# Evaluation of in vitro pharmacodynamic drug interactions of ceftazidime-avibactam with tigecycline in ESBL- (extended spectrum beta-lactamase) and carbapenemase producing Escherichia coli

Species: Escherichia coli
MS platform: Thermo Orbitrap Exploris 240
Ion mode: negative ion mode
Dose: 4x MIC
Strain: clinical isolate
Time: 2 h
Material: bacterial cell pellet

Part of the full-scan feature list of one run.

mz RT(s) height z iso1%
235.9739 437 4.2e5 1 8
123.9023 437 2.3e5 - -
247.9440 437 1.8e5 - -
229.0833 437 1.8e5 - -
242.9272 437 1.4e5 - -
249.9410 437 1.1e5 - -
232.9757 437 7.4e4 - -
367.8931 437 2.1e5 - -
244.9243 437 8.3e4 - -
201.8023 438 5.7e5 - -
365.8960 438 2.3e5 - -
261.8926 438 2.2e5 - -
297.8694 438 1.5e5 - -
179.0384 438 9.1e4 - -
193.8158 438 3.2e5 - -
187.8613 438 2.6e5 - -
196.8116 438 1.1e5 - -
154.8690 438 1.0e5 - -
164.8364 439 1.5e6 - -
132.8681 439 1.4e6 - -
153.8689 439 8.2e5 - -
155.8659 439 6.2e5 - -
134.8651 439 6.0e5 - -
136.8635 439 3.2e5 - -
189.8584 439 1.7e5 - -
157.8629 439 1.0e5 - -
156.8660 439 8.2e4 - -
85.9997 439 8.1e4 - -
154.9338 439 7.2e4 - -
138.8604 439 7.2e4 - -
175.8285 440 4.5e5 - -
134.8663 440 3.9e5 - -
135.8950 440 1.7e5 - -
190.8595 440 1.6e5 - -
192.8565 440 1.5e5 - -
331.1500 440 1.1e5 - -
172.8257 440 1.1e5 - -
172.7999 440 9.6e4 - -
300.7490 440 9.4e4 - -
61.0184 440 2.1e6 - -
174.8273 440 1.5e6 - -
189.8616 440 4.0e5 - -
191.8590 440 2.0e5 - -
299.8663 440 1.7e5 - -
263.8896 440 1.7e5 - -
258.8191 440 1.7e5 - -
193.8541 440 1.2e5 - -
255.8224 441 2.0e6 - -
257.8194 441 1.9e6 - -
166.8367 441 7.5e5 - -
259.8164 441 5.8e5 - -
219.8456 441 2.3e5 - -
253.8271 441 1.6e5 - -
221.8426 441 1.5e5 - -
256.8220 441 1.3e5 - -
212.9959 441 7.9e4 - -
261.8134 441 7.5e4 - -
191.8566 441 7.5e4 - -
134.8949 442 1.5e6 - -
167.8347 442 1.4e6 - -
166.8352 442 1.4e6 - -
159.9057 442 9.4e5 1 6
168.8326 442 6.4e5 - -
194.9061 442 3.2e5 - -
186.9249 442 2.3e5 - -
170.8297 442 2.2e5 - -
178.8233 442 2.0e5 - -
179.9558 442 1.5e5 - -
207.9790 442 1.0e5 - -
206.9747 442 1.0e5 - -
214.9930 442 8.1e4 - -
213.8800 442 7.2e4 - -
136.8919 442 4.2e5 - -
169.8341 442 1.6e5 - -
174.9644 442 9.1e4 - -
157.0258 442 7.7e4 - -
132.8683 443 9.5e5 - -
132.8866 445 9.2e5 1 12
144.8699 445 1.5e5 - -
60.0174 447 2.0e6 - -
168.9144 447 1.6e5 - -
134.8951 447 8.8e5 - -
152.9369 447 2.4e5 1 19
94.9252 448 9.5e5 - -
146.8670 448 1.4e5 - -
287.9117 448 9.5e4 - -
216.9651 448 8.2e4 - -
312.9087 448 9.6e5 1 24
258.9212 448 7.6e5 - -
161.8425 448 7.2e5 - -
159.8454 448 6.2e5 - -
197.9582 448 3.6e5 - -
329.9230 448 3.1e5 - -
275.9818 448 2.3e5 - -
336.8989 448 2.1e5 - -
96.9222 448 1.9e5 - -
199.9541 448 1.6e5 1 15
277.9780 448 1.6e5 - -
250.9454 448 1.2e5 - -
170.9114 448 1.1e5 - -
434.8933 448 1.1e5 - -
212.9287 448 9.5e4 - -
360.9355 448 9.1e4 1 25
440.9927 448 8.1e4 - -
60.0186 448 7.9e4 - -
92.9281 449 1.4e6 - -
330.9193 449 1.4e6 1 26
210.9318 449 1.2e6 - -
276.9781 449 1.0e6 - -
172.9581 449 8.3e5 - -
276.9318 449 5.4e5 - -
278.9752 449 4.0e5 - -
300.9683 449 3.7e5 - -
209.9344 449 3.0e5 1 18
222.9909 449 1.8e5 - -
251.9454 449 1.5e5 - -
275.9355 449 1.5e5 - -
169.8317 449 1.5e5 - -
265.0378 449 1.5e5 - -
174.9644 449 1.4e5 - -
217.0300 449 1.4e5 - -
259.9209 449 1.3e5 - -
380.9060 449 1.3e5 1 28
200.9514 449 1.1e5 - -
299.9719 449 1.0e5 - -
173.9577 449 1.0e5 - -
253.9420 449 9.8e4 - -
277.9315 449 9.2e4 - -
306.0767 449 8.1e4 - -
128.0355 450 5.0e5 - -
215.0330 450 3.3e5 - -
311.9123 450 2.5e5 - -
234.9313 450 1.9e5 - -
236.1057 450 1.1e5 - -
233.9245 450 1.0e5 - -
251.9813 450 8.3e4 - -
260.9180 450 7.9e4 - -
197.0570 450 7.4e4 - -
250.9818 450 8.5e5 - -
220.9712 450 3.3e5 - -
252.9788 450 3.2e5 - -
173.0044 450 2.8e5 - -
329.1529 450 2.5e5 - -
319.0081 450 1.6e5 - -
328.1690 450 1.1e5 - -
280.9380 450 9.9e4 - -
245.0436 450 7.7e4 - -
94.9252 451 1.0e6 - -
252.9418 451 5.9e5 - -
175.0014 451 1.5e5 - -
241.0015 451 1.3e5 - -
211.9317 451 1.2e5 - -
236.9283 451 1.2e5 - -
256.9613 451 9.9e4 - -
243.0277 451 8.0e4 - -
185.0837 452 6.4e5 - -
260.0195 452 3.3e5 - -
254.9388 452 2.1e5 - -
319.9542 452 2.0e5 - -
196.9945 452 1.9e5 - -
70.9462 452 1.5e5 - -
300.0411 452 1.5e5 - -
72.9432 452 9.8e4 - -
96.9698 452 9.4e4 - -
404.9424 452 8.7e4 - -
246.0426 452 8.5e4 - -
356.9159 452 8.2e4 - -
293.1761 452 1.1e6 1 19
314.9580 452 1.1e6 - -
222.0636 452 8.8e5 1 4
180.0669 452 8.2e5 1 11
316.9550 452 6.9e5 - -
133.0523 452 6.4e5 - -
187.0903 452 4.7e5 1 14
313.9602 452 3.3e5 - -
154.9476 452 2.8e5 - -
315.9567 452 2.7e5 - -
241.0307 452 2.3e5 - -
321.9509 452 2.2e5 - -
169.0604 452 1.7e5 - -
231.0720 452 1.5e5 - -
323.9487 452 1.4e5 - -
318.9521 452 1.3e5 - -
317.9530 452 1.3e5 - -
203.1040 452 1.1e5 - -
368.0385 452 9.6e4 - -
328.9593 452 8.7e4 - -
264.0642 452 8.4e4 - -
310.9628 452 7.6e4 - -
270.8986 452 7.5e4 - -
166.0546 452 7.4e4 - -
198.9546 453 1.5e6 - -
229.0832 453 1.3e6 1 11
280.0097 453 7.6e5 1 11
199.0458 453 3.1e5 - -
244.0456 453 2.9e5 - -
185.0570 453 1.8e5 - -
431.1273 453 1.7e5 - -
262.0167 453 1.5e5 - -
284.0041 453 1.4e5 - -
